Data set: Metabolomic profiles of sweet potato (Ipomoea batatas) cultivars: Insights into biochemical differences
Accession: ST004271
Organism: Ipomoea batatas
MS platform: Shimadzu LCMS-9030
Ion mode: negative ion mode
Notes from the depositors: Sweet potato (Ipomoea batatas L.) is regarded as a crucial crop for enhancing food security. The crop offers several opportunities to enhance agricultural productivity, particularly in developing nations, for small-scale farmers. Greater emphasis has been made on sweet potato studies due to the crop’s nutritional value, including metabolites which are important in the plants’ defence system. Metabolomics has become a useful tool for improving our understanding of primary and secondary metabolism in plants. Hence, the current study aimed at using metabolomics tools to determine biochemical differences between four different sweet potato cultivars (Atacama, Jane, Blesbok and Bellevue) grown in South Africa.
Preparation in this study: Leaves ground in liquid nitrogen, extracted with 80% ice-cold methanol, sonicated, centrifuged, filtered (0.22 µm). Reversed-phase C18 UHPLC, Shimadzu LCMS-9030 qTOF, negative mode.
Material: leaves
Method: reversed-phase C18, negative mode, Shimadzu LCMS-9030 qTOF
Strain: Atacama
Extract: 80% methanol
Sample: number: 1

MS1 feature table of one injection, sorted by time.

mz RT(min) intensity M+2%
448.7408 8.59 5.7e3 -
447.2530 8.59 7.7e5 -
448.2561 8.59 4.2e5 -
279.2332 8.59 2.0e4 -
478.2947 8.59 7.9e3 -
447.9191 8.59 5.4e3 -
448.6909 8.59 5.3e3 -
447.8947 8.60 7.5e3 -
447.9434 8.60 6.1e3 -
547.1780 8.60 7.3e4 -
917.4950 8.60 3.2e4 17
447.8225 8.60 8.1e3 -
530.1754 8.60 5.7e3 -
279.1686 8.61 3.6e4 -
450.2624 8.61 1.1e4 -
869.4974 8.61 2.0e4 -
447.6257 8.61 9.6e3 -
522.1648 8.62 5.0e3 -
870.5002 8.63 8.9e3 8
283.2645 8.65 1.8e4 -
521.1623 8.65 1.4e4 -
448.0136 8.65 5.3e3 -
892.4830 8.65 6.0e3 -
891.4792 8.66 1.3e4 -
421.2369 8.68 3.3e5 -
515.2402 8.70 3.0e4 -
339.2004 8.76 2.5e4 -
340.2038 8.78 6.3e3 -
461.2681 8.86 6.1e3 -
653.3027 8.86 5.0e3 -
409.3120 8.93 1.7e4 -
279.1659 8.96 5.8e3 -
489.2244 8.98 1.2e4 -
605.2785 9.03 5.8e3 -
432.3210 9.07 7.3e3 -
431.3176 9.09 2.2e4 -
423.2524 9.25 2.4e5 4
491.2400 9.25 1.5e4 -
619.4228 9.36 1.7e4 10
387.2909 9.41 1.6e4 -
